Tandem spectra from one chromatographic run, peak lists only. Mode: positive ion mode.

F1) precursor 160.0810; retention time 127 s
Very strong, 70-100% | 91.0569 / 117.0583
Strong, 30-70% | 77.0337 / 95.0499 / 105.0494 / 118.0697 / 130.0695 / 142.0667 / 144.0718 / 145.0604
Medium, 10-30% | 106.0485 / 120.0498 / 129.0466 / 132.0468

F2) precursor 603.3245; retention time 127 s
Very strong, 70-100% | 244.1317
Medium, 10-30% | 147.0781 / 169.1346 / 197.1316
Weak, 0-10% | 136.0786 / 198.1340 / 227.1057 / 233.1299 / 245.1337 / 246.1382 / 261.1270 / 360.1913 / 407.1911 / 504.2430

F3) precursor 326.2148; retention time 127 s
Very strong, 70-100% | 183.1529 / 213.1257
Strong, 30-70% | 208.1066 / 209.0983 / 229.1574
Medium, 10-30% | 72.0828 / 83.0602 / 86.0965 / 116.0708 / 156.1105 / 172.0471 / 180.1142 / 184.1534 / 190.0340 / 191.0809 / 207.1060 / 211.1520 / 215.1387 / 217.1275 / 248.1096 / 276.1643 / 303.1857 / 322.1806 / 323.1802
Weak, 0-10% | 70.0634 / 146.0274 / 169.1209 / 170.0755 / 180.0592 / 181.1068 / 182.1011 / 192.0651 / 206.0193 / 216.1462 / 230.1356 / 304.1567

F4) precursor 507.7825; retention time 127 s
Very strong, 70-100% | 217.1192
Strong, 30-70% | 314.1723 / 363.1797
Medium, 10-30% | 70.0684 / 155.0984 / 199.1119 / 208.1100 / 235.1194 / 237.1202 / 246.1243 / 266.1261 / 328.1842 / 345.1646 / 346.1530 / 446.2222 / 473.2214 / 474.2174 / 491.2361
Weak, 0-10% | 110.0709 / 181.0904 / 183.1486 / 197.1331 / 209.0916 / 218.1257 / 226.1172 / 229.1109 / 244.1398 / 249.1026 / 278.1540 / 296.1611 / 300.1476 / 327.1585 / 329.6891 / 339.2127 / 364.1793 / 475.2094

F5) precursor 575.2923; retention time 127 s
Very strong, 70-100% | 331.1618 / 428.2155
Strong, 30-70% | 217.1339 / 226.1177 / 429.2141
Medium, 10-30% | 70.0654 / 120.0827 / 185.1041 / 187.1066 / 195.1116 / 197.1308 / 215.1484 / 218.1414 / 229.1559 / 230.1186 / 231.1131 / 234.1093 / 244.1295 / 245.1282 / 314.1619 / 324.1838
Weak, 0-10% | 126.0592 / 143.0866 / 157.0596 / 194.1199 / 216.0985 / 224.0910 / 227.1224 / 313.1438 / 328.1401 / 329.1271 / 447.2564 / 452.2396 / 456.1654 / 558.2847 / 575.2953

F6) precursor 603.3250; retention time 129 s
Very strong, 70-100% | 244.1325
Medium, 10-30% | 147.0791 / 197.1310 / 245.1357
Weak, 0-10% | 70.0667 / 136.0781 / 169.1377 / 198.1319 / 227.1048 / 233.1314 / 261.1281 / 360.1938 / 407.1935 / 504.2471

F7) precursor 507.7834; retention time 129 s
Very strong, 70-100% | 217.1207 / 314.1748
Strong, 30-70% | 266.1292 / 345.1700 / 346.1558 / 363.1798 / 474.2106
Medium, 10-30% | 70.0666 / 110.0752 / 155.0937 / 167.1212 / 181.0966 / 191.0878 / 199.1113 / 208.1141 / 209.0919 / 213.1293 / 235.1244 / 237.1204 / 246.1258 / 267.1332 / 286.1442 / 300.1507 / 327.1583 / 328.1915 / 446.2177 / 473.2255 / 475.2166 / 476.2560
Weak, 0-10% | 180.1154 / 218.1208 / 248.1174 / 295.1494 / 328.6885 / 347.1506 / 491.2348

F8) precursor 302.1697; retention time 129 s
Very strong, 70-100% | 169.1352 / 233.1296
Strong, 30-70% | 70.0683 / 72.0822 / 84.0445 / 136.0780 / 147.0768 / 197.1295 / 227.1062 / 244.1332
Medium, 10-30% | 91.0570 / 98.0629 / 116.0748 / 119.0534 / 130.0540 / 137.0713 / 146.0571 / 148.0770 / 151.1216 / 168.0701 / 170.0592 / 193.1534 / 198.1454 / 214.1305 / 234.1337 / 245.1271 / 261.1220 / 290.1445
Weak, 0-10% | 101.0741 / 139.0819 / 143.0716 / 166.1010 / 170.1369 / 226.1302 / 262.1379 / 291.1334

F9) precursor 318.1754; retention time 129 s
Very strong, 70-100% | 300.1712
Strong, 30-70% | 120.0843 / 181.0983 / 227.1209
Medium, 10-30% | 70.0665 / 125.0758 / 130.0684 / 203.1234 / 228.1329 / 244.1682 / 301.1736
Weak, 0-10% | 72.0814 / 99.0910 / 104.0532 / 112.0788 / 121.0858 / 129.1058 / 145.0530 / 146.0912 / 158.0602 / 170.0735 / 173.1250 / 180.1199 / 186.0969 / 199.1252 / 209.1201 / 229.1499 / 233.0840 / 254.1395 / 262.0450 / 264.1645 / 279.1013 / 283.1508 / 284.2038 / 292.7125 / 296.0919

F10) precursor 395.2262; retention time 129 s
Very strong, 70-100% | 110.0745 / 155.0950 / 266.1265
Strong, 30-70% | 147.0789 / 217.1232 / 235.1224 / 249.1022
Medium, 10-30% | 70.0665 / 120.0893 / 168.1032 / 175.0998 / 176.0854 / 181.1136 / 183.1482 / 197.1297 / 209.1045 / 213.1194 / 218.1322 / 219.1213 / 221.1072 / 223.1496 / 226.1321 / 231.0837 / 238.1323 / 245.1124 / 250.1019 / 267.1372 / 294.1209 / 296.1599 / 302.1660 / 322.1817 / 334.1916 / 339.2137 / 345.1751 / 346.1595 / 363.1877

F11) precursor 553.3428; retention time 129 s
Very strong, 70-100% | 244.1329
Medium, 10-30% | 147.0778 / 211.1466 / 212.1116 / 245.1349
Weak, 0-10% | 125.1095 / 130.0569 / 148.0657 / 169.1317 / 181.0966 / 183.1497 / 213.1273 / 215.1441 / 227.1074 / 228.1150 / 229.1595 / 244.0569 / 246.1306 / 286.1629 / 310.2216 / 323.1602 / 327.1675 / 341.2179 / 343.2054 / 352.4287 / 440.2587 / 553.3424

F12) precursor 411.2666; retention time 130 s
Very strong, 70-100% | 213.1254
Medium, 10-30% | 116.0731 / 171.1536
Weak, 0-10% | 70.0649 / 72.0814 / 84.0469 / 98.0658 / 110.0703 / 136.0766 / 153.0971 / 154.1103 / 156.0836 / 168.0428 / 170.0592 / 181.1022 / 185.0698 / 188.1196 / 200.1429 / 212.0979 / 214.1273 / 215.1459 / 223.0544 / 225.0866 / 230.1061 / 231.1030 / 233.1521 / 251.1122 / 253.1452 / 276.0748 / 286.1629 / 298.2014 / 304.7086 / 319.1850 / 352.2133 / 383.1155 / 395.1987

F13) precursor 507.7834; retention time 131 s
Very strong, 70-100% | 217.1202 / 314.1724
Strong, 30-70% | 191.0883 / 266.1283
Medium, 10-30% | 110.0731 / 155.0957 / 207.0971 / 208.1135 / 235.1213 / 237.1204 / 249.1024 / 296.1642 / 315.1783 / 345.1723 / 346.1546 / 363.1772 / 446.2211 / 473.2239 / 474.2140
Weak, 0-10% | 180.1157 / 181.1071 / 192.0946 / 199.1107 / 218.1223 / 219.1308 / 225.1434 / 232.1313 / 252.1688 / 299.1599 / 318.1547 / 328.1725 / 339.2047 / 448.2661 / 476.2596 / 491.2395 / 492.2428

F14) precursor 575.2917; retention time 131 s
Very strong, 70-100% | 217.1344 / 428.2164
Strong, 30-70% | 245.1322 / 331.1653
Medium, 10-30% | 120.0830 / 169.1334 / 195.1137 / 199.1057 / 211.1378 / 226.1239 / 230.1158 / 234.1198 / 332.1571 / 365.1815
Weak, 0-10% | 132.0985 / 186.0969 / 212.1113 / 214.8307 / 215.1484 / 216.1091 / 218.1350 / 227.1158 / 231.1031 / 244.1348 / 305.1650 / 314.1574 / 314.7933 / 323.1863 / 395.1354 / 404.1744 / 429.2214 / 472.2608 / 473.2309 / 476.2761 / 478.2079 / 531.2886

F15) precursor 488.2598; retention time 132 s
Very strong, 70-100% | 244.1326 / 341.1820
Strong, 30-70% | 147.0792 / 217.1345 / 227.1019 / 245.1245
Medium, 10-30% | 70.0639 / 120.0843 / 130.0553 / 180.1200 / 201.1270 / 270.1026 / 273.0963 / 279.1334 / 280.1067 / 286.1629 / 323.1946 / 347.1241
Weak, 0-10% | 96.0814 / 126.0733 / 128.1001 / 168.1115 / 197.1285 / 215.0888 / 228.1187 / 229.1419 / 233.1239 / 246.1161 / 255.0961 / 260.0986 / 275.1436 / 283.1196 / 324.1005 / 342.1868 / 347.2309 / 453.2033

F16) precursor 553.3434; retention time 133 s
Very strong, 70-100% | 244.1325
Medium, 10-30% | 147.0783 / 183.1520 / 211.1464 / 245.1346
Weak, 0-10% | 169.1390 / 197.1344 / 198.1359 / 212.1401 / 227.1048 / 229.1561 / 292.2057 / 310.2143 / 440.2495 / 553.3366

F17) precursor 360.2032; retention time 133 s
Very strong, 70-100% | 229.1562
Medium, 10-30% | 70.0664 / 86.0965
Weak, 0-10% | 110.0751 / 140.1438 / 148.0622 / 153.0991 / 156.0788 / 162.0919 / 167.1211 / 170.0673 / 171.0996 / 181.1114 / 183.1608 / 199.0621 / 201.1087 / 202.1133 / 211.1746 / 213.0312 / 215.0994 / 217.1412 / 228.1221 / 230.1469 / 238.1125 / 243.0755 / 247.1312 / 248.1701 / 254.1196 / 256.1252 / 271.1089 / 281.1922 / 285.1285 / 301.1916 / 304.1635 / 310.1398 / 341.2114

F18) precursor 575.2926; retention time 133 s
Very strong, 70-100% | 217.1318 / 331.1628 / 428.2147
Strong, 30-70% | 70.0664 / 244.1274 / 245.1296
Medium, 10-30% | 84.0449 / 98.0594 / 120.0861 / 158.0839 / 184.1196 / 198.1267 / 213.1005 / 226.1154 / 227.1137 / 229.1577 / 234.1149 / 237.1103 / 242.1919 / 246.1459 / 263.1382 / 266.1160 / 286.1411 / 305.1703 / 313.1613 / 314.1380 / 332.1628 / 334.6615 / 350.1347 / 364.1429 / 371.6987 / 429.2227 / 447.2521 / 464.2543
Weak, 0-10% | 126.0526 / 392.1555

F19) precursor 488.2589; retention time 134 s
Very strong, 70-100% | 244.1320 / 245.1197
Strong, 30-70% | 217.1333 / 341.1837
Medium, 10-30% | 120.0829 / 147.0788 / 167.1170 / 197.1267 / 211.1490 / 227.1087 / 229.1547 / 233.1325 / 243.1346 / 246.1350 / 283.1086 / 325.1528 / 342.1820 / 403.2472 / 460.1770
Weak, 0-10% | 105.0533 / 112.1125 / 127.0560 / 183.1447 / 187.1068 / 194.0846 / 195.0775 / 198.1369 / 213.1307 / 215.1419 / 222.1223 / 235.0732 / 242.1621 / 267.1409 / 279.1331 / 324.1576 / 328.6718

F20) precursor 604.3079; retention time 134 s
Very strong, 70-100% | 197.1335 / 227.1061 / 233.1318 / 326.1692
Strong, 30-70% | 169.1361 / 229.1254 / 244.1323 / 261.1266 / 360.1966 / 489.2359
Medium, 10-30% | 84.0507 / 116.0719 / 136.0779 / 191.0684 / 201.1273 / 215.1482 / 228.1071 / 245.1230 / 254.1399 / 262.1305 / 263.1190 / 315.2003 / 327.1775 / 330.1488 / 342.1842 / 346.1902 / 361.1862 / 441.2368 / 442.2413 / 449.2628 / 490.2428 / 508.2281 / 604.3024
Weak, 0-10% | 217.1193 / 220.1129 / 355.6666

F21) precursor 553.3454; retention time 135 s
Very strong, 70-100% | 244.1328
Medium, 10-30% | 147.0793 / 183.1513 / 211.1473 / 245.1347
Weak, 0-10% | 70.0664 / 169.1360 / 197.1312 / 212.1487 / 227.1053 / 310.2141 / 343.1981 / 440.2509 / 553.3375

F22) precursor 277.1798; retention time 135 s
Very strong, 70-100% | 183.1521
Strong, 30-70% | 70.0643 / 169.1364 / 211.1498
Medium, 10-30% | 71.0702 / 84.0454 / 86.0975 / 130.0527 / 147.0801 / 170.1336 / 197.1279 / 212.1515 / 227.1061 / 244.1348
Weak, 0-10% | 93.0689 / 98.0593 / 111.0889 / 123.0927 / 127.0919 / 134.0984 / 137.0745 / 142.1123 / 152.0883 / 153.1410 / 165.1410 / 166.1075 / 167.1486 / 184.1540 / 187.1066 / 193.1303 / 194.1441 / 196.1589 / 229.1419 / 240.0933 / 245.1330 / 264.2130

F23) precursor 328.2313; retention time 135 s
Very strong, 70-100% | 215.1401
Medium, 10-30% | 70.0660 / 216.1429 / 229.1550
Weak, 0-10% | 86.0986 / 99.0972 / 116.0746 / 129.1086 / 149.1032 / 169.1375 / 172.0429 / 173.0476 / 175.0573 / 183.1453 / 191.0394 / 193.1208 / 208.1078 / 211.1466 / 215.2195 / 276.1675 / 322.1817 / 325.8004

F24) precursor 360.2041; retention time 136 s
Very strong, 70-100% | 229.1570
Medium, 10-30% | 70.0694 / 201.1171 / 230.1644
Weak, 0-10% | 72.0813 / 84.0448 / 120.0791 / 125.0779 / 169.0795 / 171.0661 / 174.1057 / 181.1113 / 183.1492 / 184.0934 / 186.0097 / 202.0950 / 211.1559 / 212.1481 / 217.1338 / 218.1408 / 229.2363 / 233.0058 / 247.1198 / 303.1191 / 305.1645 / 312.1914

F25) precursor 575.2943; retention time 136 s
Very strong, 70-100% | 428.2148
Strong, 30-70% | 217.1351 / 226.1199 / 245.1275 / 331.1676 / 447.2546
Medium, 10-30% | 120.0822 / 121.0856 / 216.1064 / 222.1205 / 229.1600 / 234.1097 / 244.1319 / 251.1334 / 304.2018 / 323.1757 / 350.2065 / 429.2235 / 530.2906 / 531.2996
Weak, 0-10% | 126.0571 / 183.1552 / 198.1233 / 211.1418 / 213.1209 / 218.1408 / 227.1155 / 228.1279 / 266.1208 / 328.2210 / 332.1780 / 342.1772 / 363.1825 / 377.1746 / 448.2802 / 470.2391

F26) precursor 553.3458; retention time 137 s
Very strong, 70-100% | 244.1324
Medium, 10-30% | 147.0797 / 183.1514 / 211.1469
Weak, 0-10% | 70.0663 / 130.0520 / 169.1349 / 227.1039 / 245.1334 / 292.2028 / 310.2166 / 343.1965

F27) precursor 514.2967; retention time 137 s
Very strong, 70-100% | 284.1273 / 415.2189
Strong, 30-70% | 155.0829 / 243.1370
Medium, 10-30% | 70.0663 / 102.0553 / 159.0823 / 169.1361 / 187.0731 / 197.1293 / 256.1309 / 257.1273 / 261.1486 / 285.1266 / 302.1392 / 318.1692 / 355.1995 / 369.2127 / 383.1934 / 401.2083 / 416.2221
Weak, 0-10% | 86.0965 / 127.0863 / 132.1076 / 142.0515 / 198.1316 / 212.1537 / 225.1183 / 229.1528 / 244.1399 / 254.1557 / 286.1246 / 300.1611 / 310.2068 / 319.1617 / 398.2112

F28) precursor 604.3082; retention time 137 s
Very strong, 70-100% | 233.1317 / 261.1263 / 326.1736
Strong, 30-70% | 136.0771 / 169.1371 / 197.1301 / 227.1045 / 360.1927 / 441.2357 / 489.2346
Medium, 10-30% | 116.0719 / 228.1089 / 229.1218 / 234.1330 / 245.1169 / 262.1283 / 327.1742 / 342.1806 / 361.1974 / 461.2367 / 490.2386
Weak, 0-10% | 117.0793 / 170.1384 / 198.1332 / 201.1267 / 217.1297 / 293.1195 / 298.1722 / 314.1840 / 332.2001 / 343.1868 / 344.1798 / 442.2363 / 443.2408 / 462.2454 / 491.2346

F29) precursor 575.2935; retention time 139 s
Very strong, 70-100% | 217.1349 / 428.2150
Strong, 30-70% | 226.1202 / 245.1308 / 331.1611
Medium, 10-30% | 120.0829 / 198.1232 / 216.0977 / 218.1378 / 234.1115 / 246.1361 / 314.1365 / 323.1763 / 429.2133
Weak, 0-10% | 70.0641 / 98.0608 / 101.0695 / 115.0909 / 121.0854 / 126.0566 / 167.1211 / 175.0931 / 195.1124 / 213.1253 / 227.1217 / 229.1386 / 230.1105 / 233.1072 / 305.1674 / 313.1587 / 324.1667 / 332.1696 / 341.1810 / 342.1848 / 410.2135 / 442.2442

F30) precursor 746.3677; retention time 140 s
Very strong, 70-100% | 217.1376 / 244.1681
Strong, 30-70% | 226.1599 / 245.1689 / 259.0795 / 682.3580
Medium, 10-30% | 147.1170 / 195.0800 / 227.1504 / 230.1194 / 292.1282 / 391.2283 / 475.1957 / 488.2870 / 683.3523
Weak, 0-10% | 70.0663 / 129.0971 / 167.0755 / 168.0779 / 176.0368 / 200.1243 / 218.1427 / 231.0733 / 246.1754 / 251.0496 / 256.1102 / 263.1209 / 325.1906 / 341.1871 / 350.1817 / 356.1404 / 416.4075 / 489.4646 / 503.1853 / 511.2491 / 704.9318

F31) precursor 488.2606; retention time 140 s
Very strong, 70-100% | 217.1333 / 244.1322 / 341.1870
Strong, 30-70% | 120.0840 / 245.1241
Medium, 10-30% | 116.0745 / 147.0768 / 218.1408 / 233.1289 / 342.1870
Weak, 0-10% | 70.0675 / 86.1023 / 101.0738 / 121.0684 / 129.1116 / 130.0569 / 148.0852 / 169.1870 / 183.1484 / 197.0703 / 199.1084 / 202.1401 / 204.1205 / 211.1533 / 215.1330 / 226.1104 / 227.1092 / 229.1034 / 254.1292 / 261.1187 / 270.1332 / 279.1432 / 292.1776 / 296.1569 / 356.1710 / 395.1089

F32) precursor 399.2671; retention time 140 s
Very strong, 70-100% | 229.1559
Medium, 10-30% | 70.0644 / 143.1195 / 230.1589
Weak, 0-10% | 116.0676 / 122.0764 / 123.0572 / 125.0735 / 127.0486 / 129.1044 / 139.0816 / 152.0988 / 155.1244 / 167.1537 / 168.0779 / 169.0627 / 182.1009 / 183.0742 / 183.1494 / 184.1624 / 185.0978 / 195.1067 / 197.1329 / 201.1264 / 207.0541 / 215.1478 / 244.1793 / 247.1164 / 249.0942 / 261.1062 / 266.1264 / 268.1673 / 269.1703 / 293.2354 / 316.1056 / 329.2376

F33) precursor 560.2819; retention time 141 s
Very strong, 70-100% | 245.1164
Medium, 10-30% | 141.1030 / 169.0997
Weak, 0-10% | 70.0649 / 120.0822 / 170.0987 / 217.1346 / 246.1185 / 247.1204 / 288.1729 / 298.1552 / 316.1696 / 392.1820

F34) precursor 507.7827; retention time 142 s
Very strong, 70-100% | 217.1211
Strong, 30-70% | 266.1273 / 314.1771 / 474.2105
Medium, 10-30% | 110.0730 / 155.1013 / 157.0994 / 181.1023 / 187.0541 / 196.1192 / 201.1174 / 209.0953 / 213.1624 / 215.1011 / 237.1273 / 245.0966 / 255.1192 / 280.1422 / 300.1454 / 322.1781 / 328.1676 / 329.1857 / 339.2004 / 345.1693 / 345.6841 / 346.1614 / 363.0971 / 363.1864 / 391.2106 / 392.1683 / 393.1026 / 475.1964 / 476.2546
Weak, 0-10% | 167.1208 / 246.1198 / 285.1990

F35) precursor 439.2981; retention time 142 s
Very strong, 70-100% | 211.1458 / 229.1559
Strong, 30-70% | 183.1524 / 213.1237 / 326.2103
Medium, 10-30% | 86.0985 / 116.0740 / 184.1444 / 200.1424 / 217.1248
Weak, 0-10% | 70.0674 / 87.1047 / 96.0812 / 107.0683 / 134.0244 / 140.1435 / 167.1272 / 185.1585 / 201.1394 / 212.1498 / 214.1261 / 230.1570 / 234.1550 / 242.1249 / 245.1303 / 267.1142 / 271.1819 / 272.1379 / 281.1382 / 283.1832 / 301.1910 / 306.1604 / 309.1298 / 322.1290 / 324.2374 / 327.2150

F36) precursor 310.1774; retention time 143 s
Very strong, 70-100% | 147.1128 / 244.1692
Strong, 30-70% | 70.0651 / 120.0833 / 217.1373
Medium, 10-30% | 84.0806 / 104.0550 / 129.1062 / 130.0877 / 226.1564 / 245.1622 / 246.1746 / 300.1758
Weak, 0-10% | 71.0676 / 86.0611 / 98.0658 / 115.0265 / 116.0885 / 121.0366 / 154.0786 / 163.0998 / 178.1237 / 180.0685 / 181.1023 / 183.1522 / 186.1403 / 197.1155 / 218.1402 / 227.1638 / 254.1315 / 255.1163 / 260.1807 / 271.1300 / 282.1628 / 301.1796 / 308.1056

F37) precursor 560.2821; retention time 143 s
Very strong, 70-100% | 245.1170
Medium, 10-30% | 141.1047 / 169.1006
Weak, 0-10% | 120.0826 / 170.1023 / 217.1361 / 246.1188 / 247.1193 / 298.1579 / 316.1669 / 317.1744 / 392.1813

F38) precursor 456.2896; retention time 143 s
Very strong, 70-100% | 226.1226
Strong, 30-70% | 198.1266 / 242.1513 / 243.1387 / 357.2164
Medium, 10-30% | 70.0664 / 115.0879 / 132.1023 / 169.1384 / 197.1305 / 211.1449 / 227.1272 / 244.1388 / 245.1331 / 260.1632 / 340.1854 / 358.2177
Weak, 0-10% | 72.0814 / 84.0449 / 98.0658 / 120.0821 / 170.1366 / 183.1494 / 196.1454 / 199.1211 / 217.1349 / 229.1500 / 246.1260 / 263.1458 / 307.1753 / 325.1917 / 339.1984 / 341.1874 / 343.1992 / 359.2130 / 360.1966

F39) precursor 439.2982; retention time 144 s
Very strong, 70-100% | 211.1434 / 229.1570
Strong, 30-70% | 183.1531 / 326.2133
Medium, 10-30% | 86.0972 / 195.1145 / 212.1430 / 213.1282 / 324.2319 / 327.2203
Weak, 0-10% | 71.0676 / 84.0800 / 98.0630 / 116.0737 / 130.0676 / 136.0616 / 170.0591 / 171.1163 / 184.1530 / 216.1030 / 230.1517 / 241.0723 / 244.1243 / 245.1570 / 268.1262 / 277.1241 / 286.1243 / 301.1363 / 306.1343 / 308.0779 / 308.2233 / 337.1615 / 350.2064 / 353.1469 / 380.2015 / 412.2438

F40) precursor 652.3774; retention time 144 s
Very strong, 70-100% | 314.1740
Strong, 30-70% | 339.2063
Medium, 10-30% | 180.1104 / 208.1114 / 209.1010 / 211.1439 / 217.1203 / 226.1262 / 315.1768 / 321.1957 / 322.1792 / 634.3506
Weak, 0-10% | 86.0991 / 126.0665 / 147.0712 / 169.1342 / 181.0983 / 193.1002 / 218.1239 / 228.1353 / 244.1331 / 276.1688 / 296.1696 / 301.2359 / 304.1746 / 330.1606 / 340.2056 / 341.1829 / 348.1934 / 373.1626 / 391.2298 / 419.2320 / 420.2352 / 425.2429 / 436.2709 / 516.2834

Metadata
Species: Pseudomonas aeruginosa
Mass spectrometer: microTOF LC
Extract: ethyl acetate/methanol
Genotype: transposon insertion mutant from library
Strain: PA14
Data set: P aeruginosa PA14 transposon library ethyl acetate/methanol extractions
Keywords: proteomics
